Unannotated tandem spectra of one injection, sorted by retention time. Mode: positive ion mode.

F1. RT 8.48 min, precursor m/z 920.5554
strong (>30%): 184.072 185.078 918.563 920.559
medium (5-30%): 119.085 146.991 155.014 164.011 186.084 205.111 247.089 256.835 274.092 341.311 341.343 352.707 373.215 387.181 422.272 537.379 560.511 582.475 585.472 621.343 638.947 652.408 669.446 741.449 769.972 811.167 862.480 863.446 863.517 916.538 916.708 918.526

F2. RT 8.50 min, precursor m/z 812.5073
strong (>30%): 184.073
medium (5-30%): 122.071 183.076 185.075 221.127 239.177 243.118 248.133 295.166 313.282 339.282 378.272 384.257 489.367 647.417 655.478 669.454 810.474 810.529
weak (<5%): 131.087 133.067 145.093 173.103 233.149 246.049 283.020 320.268 343.222 360.085 393.248 465.216 537.380 564.250 606.362 758.482 768.253

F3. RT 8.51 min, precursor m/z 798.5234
strong (>30%): 184.074
medium (5-30%): 95.888 99.097 113.103 185.075 186.079 196.250 199.095 201.127 282.281 301.025 306.074 342.310 344.262 393.070 399.250 431.229 434.260 439.203 439.316 472.320 638.453 655.438 678.006 696.369 698.401 754.360 780.509 781.523 796.522 798.525
weak (<5%): 105.076 195.113 223.175 350.099 742.976

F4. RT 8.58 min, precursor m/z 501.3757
strong (>30%): 501.374
medium (5-30%): 123.114 124.102 128.059 140.964 175.154 183.116 184.075 240.161 243.782 327.224 361.169 385.283 403.029 455.312 482.217 483.265 483.348 499.361

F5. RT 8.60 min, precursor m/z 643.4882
strong (>30%): 333.237
medium (5-30%): 67.890 89.057 95.107 133.088 143.115 160.903 178.931 184.071 184.099 188.086 191.996 197.084 229.042 244.039 252.050 253.090 269.175 274.224 327.195 333.289 334.244 335.250 336.112 344.221 365.169 376.272 393.693 429.299 461.372 504.339 505.384 526.263 554.429 610.338 641.392

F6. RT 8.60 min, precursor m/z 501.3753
strong (>30%): 501.377
medium (5-30%): 121.100 131.000 163.152 169.013 176.118 179.072 184.070 193.108 216.265 220.885 221.000 223.885 235.202 247.051 249.177 252.079 253.219 266.095 340.301 353.391 358.250 382.296 383.213 442.195 444.334 447.247 457.265 486.364 497.310 497.456 498.357 499.236 499.347

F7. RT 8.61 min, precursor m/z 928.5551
strong (>30%): 184.073
medium (5-30%): 117.091 157.125 185.080 215.165 222.092 267.260 281.094 282.074 331.176 341.303 355.311 363.761 379.270 426.324 429.283 443.245 474.119 477.353 481.030 543.350 589.322 591.007 608.390 623.213 653.465 769.449 812.430 836.494 865.484 870.694 914.502 924.526 925.502 925.578 928.554

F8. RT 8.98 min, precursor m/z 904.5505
strong (>30%): 184.073
medium (5-30%): 124.075 157.053 181.102 186.082 199.102 215.156 240.040 255.181 293.189 322.180 333.129 342.762 390.296 464.314 465.210 478.209 526.304 559.472 640.514 647.482 701.435 720.484 722.489 723.514 729.411 747.659 845.486 847.497 855.555 886.525 888.573 900.580 900.630 901.584 902.625

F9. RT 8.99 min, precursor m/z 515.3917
strong (>30%): 515.393
medium (5-30%): 111.051 116.056 128.956 132.101 143.023 149.134 158.023 158.992 164.924 173.000 181.045 184.075 192.920 197.075 221.109 232.103 239.246 239.292 242.752 255.225 256.265 282.946 283.269 331.180 344.151 354.213 370.728 395.253 446.297 457.218 485.360 500.355 512.253 512.514 513.371

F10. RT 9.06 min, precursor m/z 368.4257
strong (>30%): 324.325 368.429
medium (5-30%): 85.105 95.086 97.097 111.079 123.123 146.069 168.138 183.190 227.211 239.069 268.263 296.880 325.329 326.333 349.323
weak (<5%): 184.170 197.134 353.190

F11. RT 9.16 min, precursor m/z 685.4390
strong (>30%): 93.073 99.048 117.093 184.074 184.888 205.111 277.149 301.222 307.213 313.272 327.222 353.227 373.236 383.228 391.249 401.315 427.157 455.279 515.336 568.305 587.072 622.342 626.454 640.407 650.367 652.543 671.157 683.424 683.541
medium (5-30%): 249.150 263.234 309.168 341.300 346.823 464.311 601.405

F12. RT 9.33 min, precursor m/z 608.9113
strong (>30%): 87.043 87.062 88.047 117.095 145.091 151.109 162.911 184.899 203.133 233.175 236.238 261.167 264.270 271.266 282.275 284.814 292.105 303.133 319.212 346.786 381.317 407.102 417.242 426.356 455.656 483.965 485.164 487.005 490.891 551.387 568.997 592.662 593.616 594.551 606.456 607.374

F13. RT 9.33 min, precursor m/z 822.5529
strong (>30%): 184.073
medium (5-30%): 57.056 133.102 175.080 184.110 185.076 185.134 204.117 221.123 223.151 253.141 278.109 339.290 340.305 343.219 403.213 435.376 452.869 454.838 457.283 457.836 517.328 559.342 627.454 633.444 633.867 650.533 655.424 661.530 665.519 800.639 804.440 804.547 817.556 819.456 822.565

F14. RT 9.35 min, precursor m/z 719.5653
strong (>30%): 184.073
medium (5-30%): 88.055 135.116 184.888 185.078 211.241 242.294 278.149 290.964 323.156 341.307 350.795 376.843 381.302 386.181 402.802 407.166 407.315 418.694 429.003 444.196 472.247 505.662 534.371 535.433 543.393 543.425 549.377 577.378 578.510 596.253 599.106 608.389 629.413 653.319 719.567

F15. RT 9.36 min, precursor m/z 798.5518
strong (>30%): 184.073
medium (5-30%): 149.037 181.113 184.891 185.076 225.175 226.098 248.134 266.261 344.797 350.248 360.108 364.000 374.124 375.255 396.242 419.341 429.201 432.229 448.168 479.376 489.408 496.287 530.766 535.415 586.441 597.370 639.513 641.471 687.445 708.647 758.352 778.531 779.485 780.548 795.484

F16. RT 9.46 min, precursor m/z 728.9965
strong (>30%): 685.432 686.438
medium (5-30%): 99.083 117.093 155.074 158.987 175.041 184.075 186.120 215.146 219.119 233.176 244.163 284.299 301.115 369.161 370.889 429.373 430.239 472.100 472.739 531.319 533.291 534.021 561.336 619.057 648.936 665.949 685.522 686.527 687.241 687.442 726.512 727.148 727.430 728.999

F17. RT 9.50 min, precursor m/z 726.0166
strong (>30%): 685.435 686.435
medium (5-30%): 117.090 157.105 175.130 184.074 186.117 195.129 215.142 217.085 217.181 233.172 244.165 255.162 255.197 273.694 274.198 289.142 293.100 313.069 321.265 331.221 385.084 446.721 447.205 562.520 619.908 664.447 674.698 679.462 685.944 686.508 687.442 701.167 710.398 723.513

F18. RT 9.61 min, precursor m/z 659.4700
strong (>30%): 439.205 495.262 551.331 607.394 659.464
medium (5-30%): 115.078 162.908 165.090 176.995 184.100 203.126 215.141 240.158 278.882 292.070 307.115 318.350 340.782 341.141 351.305 361.259 375.212 393.954 425.313 495.202 496.305 516.930 534.334 551.416 553.882 557.176 568.072 597.366 608.405 656.401 656.442

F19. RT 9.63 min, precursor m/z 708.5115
strong (>30%): 495.264 551.332 552.328 607.390 663.457
medium (5-30%): 106.091 117.091 133.070 155.009 155.066 175.136 184.070 199.081 205.163 233.167 251.120 303.150 365.196 377.302 401.343 408.475 439.208 485.160 493.104 495.327 496.276 523.245 608.397 609.384 631.274 658.603 664.454 685.304 706.452 706.526 708.517

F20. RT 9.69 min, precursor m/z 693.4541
strong (>30%): 607.382 693.453
medium (5-30%): 115.080 211.094 227.127 249.177 275.714 280.158 284.249 311.359 322.160 329.191 359.218 365.188 371.238 391.315 407.342 423.327 427.296 427.826 437.208 439.195 505.355 506.350 551.313 551.346 566.316 622.435 630.365 649.412 668.403 676.455 690.455 690.500 691.451 691.511

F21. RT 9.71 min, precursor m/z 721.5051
strong (>30%): 184.073 551.329 607.389 685.436
medium (5-30%): 51.948 59.025 166.813 184.103 185.079 185.110 193.135 233.175 243.285 307.303 310.801 317.237 331.184 429.283 430.738 437.680 443.275 495.110 495.271 496.136 496.389 529.360 541.355 552.333 577.535 604.934 608.406 653.222 663.449 664.461 686.458 719.444

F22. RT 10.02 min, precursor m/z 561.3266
strong (>30%): 515.313 561.324
medium (5-30%): 82.945 151.014 182.088 184.885 200.861 206.900 225.103 278.275 283.164 299.300 310.319 327.339 328.834 344.760 371.161 374.193 394.206 411.280 415.268 421.350 424.904 442.359 446.701 481.262 494.968 514.348 516.317 519.749 528.510 537.362 556.674 559.280 559.380 559.509

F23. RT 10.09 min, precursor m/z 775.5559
strong (>30%): 184.074 186.126 233.174 756.555
medium (5-30%): 115.076 117.090 157.103 175.133 177.143 185.118 206.138 211.088 215.144 228.820 231.162 244.165 264.183 273.182 287.175 291.211 308.238 313.207 331.203 331.235 382.965 389.246 436.874 481.768 487.326 505.331 505.867 548.949 616.375 757.558 758.566 772.534

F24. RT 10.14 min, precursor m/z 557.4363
strong (>30%): 557.439
medium (5-30%): 140.047 147.087 162.047 214.128 302.820 344.004 346.786 352.802 357.044 369.299 382.774 386.177 392.153 456.395 462.753 497.417 513.325 555.363
weak (<5%): 177.109 278.185 284.809 285.826 290.832 389.022 454.342 467.374 513.393 531.727 538.468 554.374 555.422

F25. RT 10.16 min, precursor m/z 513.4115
strong (>30%): 283.264 513.415
medium (5-30%): 90.998 107.960 184.891 190.904 217.052 231.093 261.829 291.810 316.805 318.793 326.811 336.805 338.331 343.053 345.100 345.913 349.111 353.260 369.661 375.971 380.809 381.798 410.268 411.280 429.328 453.799 456.318 457.334 469.361 471.815 479.423 487.369 487.821 500.183

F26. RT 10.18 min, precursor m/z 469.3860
strong (>30%): 469.383
medium (5-30%): 116.994 119.087 132.982 148.925 156.001 182.888 184.889 185.960 194.109 213.108 244.838 271.112 272.269 284.819 301.015 303.119 347.326 364.334 367.181 427.271 466.456 466.549 467.271
weak (<5%): 212.247 224.898 431.398 447.243 466.343 467.309

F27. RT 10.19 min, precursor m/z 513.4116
strong (>30%): 513.411
medium (5-30%): 119.089 181.959 184.888 190.871 201.769 208.895 211.096 228.227 250.944 252.875 256.262 261.148 283.261 292.135 301.805 303.074 308.814 311.934 316.805 317.857 318.814 319.759 323.113 336.797 342.770 343.138 351.667 363.787 408.776 424.797 451.157 469.312 471.802 480.320 489.825

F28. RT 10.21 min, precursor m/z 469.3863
strong (>30%): 469.387
medium (5-30%): 155.086 160.908 162.906 177.162 183.992 184.983 200.073 209.911 217.094 254.258 270.232 282.111 284.809 285.292 286.802 299.145 301.905 308.828 309.811 310.830 325.813 335.078 354.989 371.154 381.329 399.273 405.675 426.323
weak (<5%): 425.970 427.271 465.044 466.940 467.533

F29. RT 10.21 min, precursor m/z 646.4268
strong (>30%): 646.426
medium (5-30%): 88.047 99.083 116.078 158.982 177.117 190.902 196.850 203.124 206.144 215.170 226.950 259.938 264.176 306.816 308.137 309.199 332.246 344.768 352.839 364.266 371.229 400.833 406.994 437.190 452.289 475.302 481.266 505.684 531.091 546.915 554.978 566.912 643.462

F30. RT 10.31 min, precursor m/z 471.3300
strong (>30%): 471.328
medium (5-30%): 121.014 140.066 158.962 176.065 184.902 209.117 234.009 253.102 257.084 262.885 267.114 291.106 302.804 304.030 355.191 357.130 366.184 387.185 415.340 425.295 427.267 449.334 469.305 469.388 469.478 469.512
weak (<5%): 321.714

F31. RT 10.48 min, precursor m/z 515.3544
strong (>30%): 515.354
medium (5-30%): 138.976 150.097 170.970 184.887 239.065 246.003 253.045 256.268 272.971 280.867 283.184 296.996 310.822 319.802 336.815 353.219 357.134 363.189 371.157 408.787 411.277 415.805 426.798 426.860 453.791 458.171 463.394 469.374 470.378 471.425 471.789 493.850 512.523 513.338 513.409

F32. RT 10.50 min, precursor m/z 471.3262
strong (>30%): 471.327
medium (5-30%): 82.947 115.964 120.984 132.989 138.901 144.995 161.124 176.065 184.886 191.908 201.117 216.923 224.182 230.802 245.220 257.973 262.102 262.927 279.978 284.822 285.248 290.987 318.796 330.208 348.991 363.848 388.978 391.303 405.314 423.360 427.266 429.360 467.657 469.333 469.377

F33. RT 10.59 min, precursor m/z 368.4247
strong (>30%): 324.328 368.422
medium (5-30%): 59.979 86.103 103.123 109.108 111.125 135.921 184.169 185.175 223.151 293.278 325.328
weak (<5%): 84.993 131.062 156.991 183.191 205.180 241.234 241.799 254.309 270.190 309.195 310.851 322.370 326.330 330.393 340.415 366.405

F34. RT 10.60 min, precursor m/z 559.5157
strong (>30%): 559.518
medium (5-30%): 82.942 117.091 134.016 162.995 176.071 184.070 184.892 204.918 221.006 223.157 225.109 242.848 270.972 278.092 284.822 285.806 285.840 299.093 302.963 317.280 322.156 341.303 358.206 363.246 380.235 393.126 473.267 495.300 513.348 515.311 515.349 516.322 536.436 544.176 557.441

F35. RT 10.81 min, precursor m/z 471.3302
strong (>30%): 471.328
medium (5-30%): 134.018 161.054 184.980 196.872 216.915 224.960 230.253 233.140 242.848 251.054 265.991 322.392 362.242 371.157 378.678 395.257 403.201 403.484 405.131 415.215 427.292 428.266 452.420 469.309 469.390

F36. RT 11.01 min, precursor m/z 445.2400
strong (>30%): 399.239 445.239
medium (5-30%): 90.978 110.031 135.074 140.090 148.928 149.022 172.985 184.888 199.073 208.959 218.919 222.039 230.969 259.019 259.099 284.822 296.189 299.151 312.188 318.989 341.188 342.189 353.242 372.703 377.106 380.991 383.230 390.109 397.272 400.165 400.249 401.232 405.191 437.244

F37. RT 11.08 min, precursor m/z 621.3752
strong (>30%): 619.366
medium (5-30%): 90.975 104.996 119.080 146.921 176.065 185.889 216.028 216.926 235.086 250.251 258.827 259.089 263.197 284.815 313.177 313.231 313.791 314.192 319.290 325.067 371.751 376.978 380.277 385.216 481.008 492.997 515.347 516.974 530.994 542.109 553.390 554.399 573.368 619.424 619.474

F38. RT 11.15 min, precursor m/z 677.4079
strong (>30%): 677.410
medium (5-30%): 87.044 107.968 135.979 157.120 158.980 188.951 206.894 207.129 216.917 219.908 242.858 243.239 251.196 258.268 272.994 305.223 326.182 326.908 335.220 337.809 341.197 342.770 394.218 428.838 444.280 482.986 534.035 535.396 596.870 615.580 631.384 631.529 652.953 655.495 675.461

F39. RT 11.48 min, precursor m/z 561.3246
strong (>30%): 559.381 559.518 561.322
medium (5-30%): 135.000 150.987 155.066 158.964 164.024 175.033 181.086 182.898 183.062 202.897 206.895 221.950 226.953 232.918 299.117 331.872 335.259 357.149 372.192 379.208 381.837 387.240 393.228 410.812 428.776 442.764 450.072 463.013 507.106 515.323 528.505 559.323 559.625

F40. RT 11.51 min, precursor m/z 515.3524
strong (>30%): 515.352
medium (5-30%): 82.954 107.968 160.006 168.894 176.059 182.962 184.903 205.054 208.886 210.048 213.009 218.924 229.104 241.038 252.874 256.250 264.815 265.074 274.789 280.956 280.986 283.276 284.261 312.966 324.156 344.235 363.782 366.932 383.811 385.176 408.778 472.439 473.801 474.273 513.417

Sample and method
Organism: Mus musculus
MS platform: maXis
This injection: health: healthy; extract: ethanol-water (9:1); method: extraction ethanol-water (9:1); C18 positive ESI; sex: female; genotype: specific pathogen free
Data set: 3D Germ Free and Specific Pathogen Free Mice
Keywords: mouse
MassIVE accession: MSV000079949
